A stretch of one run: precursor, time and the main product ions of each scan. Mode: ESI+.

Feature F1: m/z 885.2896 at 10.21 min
strong (>30%): 537.489 538.493 563.505 564.508 611.504 612.508 625.520 626.526 868.748 885.291
medium (5-30%): 287.237 313.261 552.507 580.830 581.836 586.489 600.506 850.784

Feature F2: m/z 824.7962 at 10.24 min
strong (>30%): 550.493 551.497 552.508 553.512
medium (5-30%): 523.475 524.477 525.479 535.472 549.488 578.524 579.527
weak (<5%): 565.537 567.556 577.518 807.738

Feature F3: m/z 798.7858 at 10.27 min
strong (>30%): 523.472 524.476 525.478 552.507 553.510
medium (5-30%): 551.504
weak (<5%): 725.703

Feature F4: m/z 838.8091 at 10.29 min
strong (>30%): 539.527 549.488 565.542 567.558 838.809
medium (5-30%): 550.493 551.506 564.540 566.554 593.575 821.786

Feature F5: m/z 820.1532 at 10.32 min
strong (>30%): 547.474 549.491
medium (5-30%): 221.055 521.458 523.474 548.534 551.506 566.553 575.497 575.520 577.514 733.555 771.742
weak (<5%): 802.822

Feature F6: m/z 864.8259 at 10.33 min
strong (>30%): 565.541 575.504 593.572 864.823
medium (5-30%): 564.540 567.558 576.509 577.519 591.558 592.571 847.799

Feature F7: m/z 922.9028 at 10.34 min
strong (>30%): 577.518
medium (5-30%): 311.237 578.526 623.504 649.520 905.762
weak (<5%): 293.224

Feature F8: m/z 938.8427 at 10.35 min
strong (>30%): 938.837
medium (5-30%): 592.539 593.558 639.564 651.538 853.717
weak (<5%): 577.518 591.562 625.517 639.523 665.589 854.729 856.743 880.747 894.699 903.824 921.804 921.841

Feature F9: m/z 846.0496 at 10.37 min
strong (>30%): 547.468 573.484 575.501
medium (5-30%): 478.292 549.478 549.505 551.489 564.536 577.516 603.551 661.591 793.826 829.746 829.826
weak (<5%): 551.510 574.489 577.543 813.749

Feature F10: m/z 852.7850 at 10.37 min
strong (>30%): 852.792
medium (5-30%): 550.492 551.495 552.499 553.515 563.505 567.555 577.510 578.518 579.527 580.530 581.535 593.572
weak (<5%): 549.490 554.519 565.541 576.506 835.762

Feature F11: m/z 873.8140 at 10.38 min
strong (>30%): 575.504 603.536
medium (5-30%): 551.505 552.509 577.519 600.510 601.521 857.763
weak (<5%): 265.254 599.504 856.746

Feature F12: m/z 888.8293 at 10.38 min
strong (>30%): 567.549 589.548 601.520 615.541 871.774
medium (5-30%): 287.237 538.497 539.495 566.523 575.504 577.517 578.519 590.555 591.564 599.505 603.533 614.525 629.539

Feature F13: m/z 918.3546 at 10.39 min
strong (>30%): 612.886 613.892 614.900 918.353
weak (<5%): 88.113 611.917 615.896

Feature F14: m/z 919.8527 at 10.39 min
strong (>30%): 613.894 614.897 615.900
medium (5-30%): 88.114 616.904 919.852
weak (<5%): 612.887

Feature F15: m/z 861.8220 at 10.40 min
strong (>30%): 563.505 577.521 589.520
medium (5-30%): 575.504 591.534 603.539
weak (<5%): 549.485 552.514 845.760

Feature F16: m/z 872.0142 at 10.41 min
strong (>30%): 551.503 599.505
medium (5-30%): 203.178 269.232 287.236 313.274 627.533 855.749
weak (<5%): 189.163 239.233 549.478 563.502 575.497 598.487 599.552 853.812 855.717 855.794

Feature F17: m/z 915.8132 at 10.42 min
strong (>30%): 611.879 612.885 613.892
medium (5-30%): 610.874 614.896 915.822

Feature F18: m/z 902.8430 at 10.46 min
strong (>30%): 552.508 553.511 603.528 628.540 629.543 885.783
medium (5-30%): 315.270 316.272 551.503 577.519 578.523 579.527 601.518 602.525 604.539 605.543 627.535 867.770

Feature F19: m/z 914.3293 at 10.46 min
strong (>30%): 609.867 610.874 611.880 914.330
medium (5-30%): 592.537 593.539 612.885 613.888 615.533 627.529 897.787
weak (<5%): 565.543 566.527 591.535 608.861 626.528 641.568 879.826

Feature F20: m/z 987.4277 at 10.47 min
strong (>30%): 829.730 905.754 987.428
medium (5-30%): 88.113 825.751 825.791 856.739 929.758
weak (<5%): 102.129 551.485 829.808 845.785 927.683

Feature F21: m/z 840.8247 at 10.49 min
strong (>30%): 551.503 567.557 840.823
medium (5-30%): 552.508 566.555
weak (<5%): 239.237

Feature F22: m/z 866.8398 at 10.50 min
strong (>30%): 567.557 577.519 593.573 866.839
medium (5-30%): 566.555 578.525 592.571 849.813
weak (<5%): 265.253

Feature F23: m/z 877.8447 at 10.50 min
strong (>30%): 577.519 578.523 603.536 604.539
medium (5-30%): 860.782

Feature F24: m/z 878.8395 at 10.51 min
strong (>30%): 577.520 578.523 579.526 604.539 605.542
medium (5-30%): 603.535 861.784

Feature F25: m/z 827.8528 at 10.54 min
strong (>30%): 552.508 553.510 554.513
medium (5-30%): 551.502

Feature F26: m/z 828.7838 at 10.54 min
strong (>30%): 553.510 554.513 555.516
medium (5-30%): 551.502 552.508
weak (<5%): 755.743

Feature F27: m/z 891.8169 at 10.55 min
strong (>30%): 592.569 603.534
medium (5-30%): 59.063 593.572
weak (<5%): 591.565 604.542 874.828

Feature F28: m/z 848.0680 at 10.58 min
strong (>30%): 549.488 575.500 577.519
medium (5-30%): 548.511 551.502 562.519 576.527 603.536
weak (<5%): 547.515 548.474 550.528 565.523 574.527 591.525 830.792 830.806 831.756

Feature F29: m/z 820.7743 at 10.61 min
strong (>30%): 521.490 547.509 549.519 820.765
medium (5-30%): 523.509 535.510 561.513 563.538 575.507 803.751
weak (<5%): 535.470 563.502 575.542 785.788 803.714

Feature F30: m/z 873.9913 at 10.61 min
strong (>30%): 575.507 603.537 616.565
medium (5-30%): 551.502 552.572 573.536 574.518 576.539 576.564 577.518 588.547 591.536 601.515 602.531 615.553 615.576 856.775 856.840

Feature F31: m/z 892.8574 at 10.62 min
strong (>30%): 593.571 603.535 892.847
medium (5-30%): 591.547 592.548 604.538 605.543 619.582
weak (<5%): 595.589 875.827

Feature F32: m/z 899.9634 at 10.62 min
strong (>30%): 579.534 599.501 627.531
medium (5-30%): 203.180 269.228 287.236 313.273 341.304 553.575 554.581 626.524 641.574 882.820 883.775
weak (<5%): 577.533 578.521 610.536 625.515

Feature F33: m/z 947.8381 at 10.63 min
strong (>30%): 88.113 643.934 644.941
medium (5-30%): 89.116 577.517 578.520 611.884 612.885 613.895 642.927 645.946 881.749
weak (<5%): 89.073 603.533 930.820

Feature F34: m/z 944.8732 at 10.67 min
strong (>30%): 944.881
medium (5-30%): 567.557 655.567 671.620 927.862
weak (<5%): 59.063 315.271 343.299 399.326 593.575 595.590 621.609 627.537 643.589 645.603 656.568 843.750 909.852

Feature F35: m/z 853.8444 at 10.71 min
strong (>30%): 551.503 552.506 579.534 580.538
weak (<5%): 239.237 581.542

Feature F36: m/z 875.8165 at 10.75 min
strong (>30%): 577.520 875.811
medium (5-30%): 575.501 576.505 603.534
weak (<5%): 579.534 602.532 604.532 858.769 858.866

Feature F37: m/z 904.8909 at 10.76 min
strong (>30%): 577.517 603.532 605.547 631.564
medium (5-30%): 606.560 887.806
weak (<5%): 265.253 604.542

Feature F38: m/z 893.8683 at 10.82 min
strong (>30%): 578.521 592.550 593.555 594.562 605.551 606.555 620.572
medium (5-30%): 552.507 565.537 566.526 577.519 580.537 591.536 595.587 619.566
weak (<5%): 551.502 579.533 876.818

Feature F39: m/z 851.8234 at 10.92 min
strong (>30%): 551.504 552.507 552.572 563.541 577.519 578.524 578.583
medium (5-30%): 553.576 564.541 566.553 579.533 579.591 592.570 834.826
weak (<5%): 59.063 778.745

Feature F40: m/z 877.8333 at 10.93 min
strong (>30%): 877.827
medium (5-30%): 59.063 577.519 578.526 578.587 589.556 603.535 604.539 860.844
weak (<5%): 579.542 579.593 590.563 592.571 605.553 860.781

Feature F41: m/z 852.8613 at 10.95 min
strong (>30%): 551.503 553.576 563.540 579.538
medium (5-30%): 552.511 564.541 567.557 577.520 578.525 593.574 835.834
weak (<5%): 565.547

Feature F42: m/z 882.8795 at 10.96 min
strong (>30%): 579.535 580.539 581.542 608.570 609.574
medium (5-30%): 551.506 552.509 553.511 607.568
weak (<5%): 595.559 809.794

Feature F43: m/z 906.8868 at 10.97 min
strong (>30%): 551.504 577.519 579.534 605.549 607.565 633.580
medium (5-30%): 606.557 634.590 889.823
weak (<5%): 608.572 635.599

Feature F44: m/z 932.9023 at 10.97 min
strong (>30%): 577.518 605.550 631.565 633.581 659.596
medium (5-30%): 549.488 551.503 603.534 661.612 915.836
weak (<5%): 634.585 660.598

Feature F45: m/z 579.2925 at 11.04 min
strong (>30%): 301.142
medium (5-30%): 579.290

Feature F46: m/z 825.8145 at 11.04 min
strong (>30%): 825.810
medium (5-30%): 551.506 552.510 752.728
weak (<5%): 566.550 808.789

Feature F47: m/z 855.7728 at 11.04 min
strong (>30%): 855.763
medium (5-30%): 782.768
weak (<5%): 551.507 552.505 573.490 577.523 581.539 582.549 599.502 716.723 781.768 825.813 853.011 853.123

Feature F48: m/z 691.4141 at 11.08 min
strong (>30%): 301.140 413.267
medium (5-30%): 691.422
weak (<5%): 576.501

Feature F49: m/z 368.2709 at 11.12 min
strong (>30%): 88.113 89.116 368.269
medium (5-30%): 90.120
weak (<5%): 199.973

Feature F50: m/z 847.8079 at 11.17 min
strong (>30%): 565.556 591.570 847.801
medium (5-30%): 563.540 577.524 605.552
weak (<5%): 537.523 575.499 576.505 579.536 830.857 843.779

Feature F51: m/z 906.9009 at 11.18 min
strong (>30%): 577.527 605.554 607.572 607.624 617.588 633.587 633.644
medium (5-30%): 59.062 551.500 553.590 567.556 579.540 579.596 604.535 606.557 607.652 618.594 889.875

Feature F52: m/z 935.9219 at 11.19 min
strong (>30%): 552.506 661.612 662.617
medium (5-30%): 551.504 577.518 578.522 580.531 606.556 633.578 634.585 635.598 636.600
weak (<5%): 579.534 605.549 918.862

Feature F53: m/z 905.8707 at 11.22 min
strong (>30%): 604.539 605.552 606.560
medium (5-30%): 59.064 550.535 564.545 577.518 578.567 592.574 603.523 603.546 628.543 631.595 632.598 646.610 888.803 888.828 888.874

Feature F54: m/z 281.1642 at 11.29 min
strong (>30%): 149.022 150.026 151.028
medium (5-30%): 206.089 207.091 281.165
weak (<5%): 121.027 122.030 123.033 205.082

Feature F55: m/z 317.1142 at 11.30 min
strong (>30%): 88.116 89.114 98.973 128.956 185.100 234.122 256.966 257.082 275.197 282.252

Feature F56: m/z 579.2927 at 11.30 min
strong (>30%): 301.141
medium (5-30%): 579.293

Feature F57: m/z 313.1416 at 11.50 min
strong (>30%): 91.054 149.022 313.145
medium (5-30%): 205.086 269.037
weak (<5%): 226.984 227.992 296.224

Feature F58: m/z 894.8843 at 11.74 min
strong (>30%): 621.617 894.877
medium (5-30%): 537.525 551.505 593.585 877.860
weak (<5%): 565.562 635.595

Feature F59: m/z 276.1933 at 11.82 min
strong (>30%): 234.184 276.195
medium (5-30%): 98.976 158.011 161.095 177.128 178.122 215.976 217.156 220.134 233.188
weak (<5%): 164.068 216.140 217.047 218.155 259.171

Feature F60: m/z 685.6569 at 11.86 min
strong (>30%): 685.661
medium (5-30%): 391.284
weak (<5%): 123.117 149.020 167.032 279.162 412.336 468.417 565.523 565.562 587.465 587.504 625.859 649.103 649.121 649.621

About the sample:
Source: Mus musculus
Run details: treatment: adipocyte conditioned medium, palmitate + oleate; method: QTOF positive mode; genotype: wild type; material: macrophages
Data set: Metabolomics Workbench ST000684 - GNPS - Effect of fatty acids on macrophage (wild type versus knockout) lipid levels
